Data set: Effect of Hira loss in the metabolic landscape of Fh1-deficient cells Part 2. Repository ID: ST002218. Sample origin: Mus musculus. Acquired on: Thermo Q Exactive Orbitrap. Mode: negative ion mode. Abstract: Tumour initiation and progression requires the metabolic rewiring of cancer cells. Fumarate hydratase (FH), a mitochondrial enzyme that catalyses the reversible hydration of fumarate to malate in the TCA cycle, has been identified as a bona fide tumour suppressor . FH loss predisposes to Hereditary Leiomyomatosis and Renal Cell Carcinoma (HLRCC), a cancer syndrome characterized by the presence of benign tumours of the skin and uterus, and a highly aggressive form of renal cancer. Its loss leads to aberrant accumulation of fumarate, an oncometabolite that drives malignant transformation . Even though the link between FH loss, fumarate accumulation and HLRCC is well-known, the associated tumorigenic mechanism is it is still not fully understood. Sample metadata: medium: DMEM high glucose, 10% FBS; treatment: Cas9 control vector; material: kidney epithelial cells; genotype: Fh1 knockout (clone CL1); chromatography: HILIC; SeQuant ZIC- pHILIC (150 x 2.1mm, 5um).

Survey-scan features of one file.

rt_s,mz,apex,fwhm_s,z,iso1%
223,257.078,2.3e5,19,-,-
223,308.058,1.3e5,47,-,-
223,164.095,1.2e5,10,-,-
223,244.119,1.1e5,18,-,-
224,243.062,2.9e5,11,-,-
224,156.963,2.4e5,11,-,-
224,410.158,1.8e5,9,-,-
224,164.036,1.7e5,15,-,-
224,223.109,9.0e4,18,-,-
224,224.093,8.5e4,19,-,-
225,374.121,1.9e5,9,-,-
225,245.078,1.4e5,10,-,-
225,122.033,1.3e5,39,-,-
225,89.034,1.1e5,9,-,-
225,342.087,1.1e5,6,-,-
225,227.093,9.5e4,11,-,-
227,94.981,1.1e6,69,-,-
227,328.045,1.2e5,18,-,-
228,91.040,8.0e5,19,-,-
228,85.030,6.1e5,6,-,-
228,306.058,6.0e5,15,1,10
228,206.047,1.4e5,13,-,-
228,250.037,1.2e5,8,-,-
228,458.240,8.9e4,20,-,-
229,308.074,2.6e5,10,-,-
230,467.184,4.9e5,26,-,-
230,444.199,3.0e5,21,1,25
230,221.150,1.1e5,43,-,-
232,281.099,9.3e4,26,-,-
233,530.180,8.7e5,21,-,-
234,251.032,1.4e5,10,-,-
234,569.142,1.4e5,13,-,-
234,356.172,1.0e5,21,-,-
236,226.083,1.9e5,18,-,-
236,654.121,9.6e4,10,-,-
237,273.076,1.1e6,16,1,8
237,358.054,1.8e5,11,-,-
237,468.188,1.5e5,24,-,-
237,484.165,1.5e5,16,-,-
237,219.165,1.2e5,38,-,-
237,443.032,1.2e5,11,-,-
237,222.765,9.8e4,19,-,-
238,131.091,8.6e5,9,-,-
238,98.025,6.9e5,8,-,-
238,87.009,5.1e5,18,-,-
238,531.183,3.0e5,19,-,-
238,300.120,2.9e5,25,-,-
238,129.032,1.5e5,8,-,-
238,209.949,9.0e4,13,-,-
239,124.984,1.6e5,20,-,-
241,247.094,1.9e5,20,-,-
241,235.954,1.5e5,15,-,-
242,424.102,1.7e5,19,-,-
242,364.038,1.4e5,10,-,-
243,85.030,6.0e5,13,-,-
243,575.126,1.1e5,11,-,-
244,213.013,6.7e5,29,-,-
244,236.060,1.5e5,19,-,-
244,130.102,1.3e5,8,-,-
246,302.061,9.5e4,11,-,-
247,280.079,1.1e6,14,1,10
247,73.030,9.5e5,33,-,-
247,115.004,8.3e5,7,-,-
247,112.052,5.1e5,40,-,-
247,430.085,3.1e5,20,1,27
248,191.031,4.7e5,16,-,-
248,102.056,3.4e5,121,-,-
248,128.045,2.2e5,14,-,-
248,641.173,1.3e5,20,-,-
248,295.034,1.1e5,14,-,-
248,137.001,8.8e4,11,-,-
249,130.081,4.3e5,18,-,-
249,490.148,4.3e5,23,1,23
249,341.119,1.1e5,21,-,-
249,297.009,9.8e4,11,-,-
249,382.207,9.1e4,4,-,-
249,199.072,8.6e4,18,-,-
251,128.048,2.1e5,10,-,-
251,239.988,1.3e5,11,-,-
251,130.100,1.3e5,13,-,-
251,299.007,1.0e5,19,-,-
251,215.104,9.1e4,9,-,-
251,459.082,9.0e4,11,-,-
251,95.025,8.7e4,9,-,-
252,129.056,4.5e5,82,1,9
252,128.054,1.5e5,6,-,-
252,701.237,1.2e5,20,-,-
253,85.030,6.2e5,77,-,-
253,158.082,2.7e5,21,-,-
253,368.108,2.4e5,19,1,15
253,550.211,2.3e5,20,1,14
253,126.905,2.2e5,9,-,-
253,428.171,1.5e5,19,-,-
253,247.994,1.5e5,25,-,-
253,218.081,1.0e5,19,-,-
254,176.056,1.1e6,20,-,-
254,150.017,5.0e5,34,-,-
254,366.167,4.0e5,18,1,31
254,131.084,3.7e5,18,-,-
254,340.127,2.4e5,25,-,-
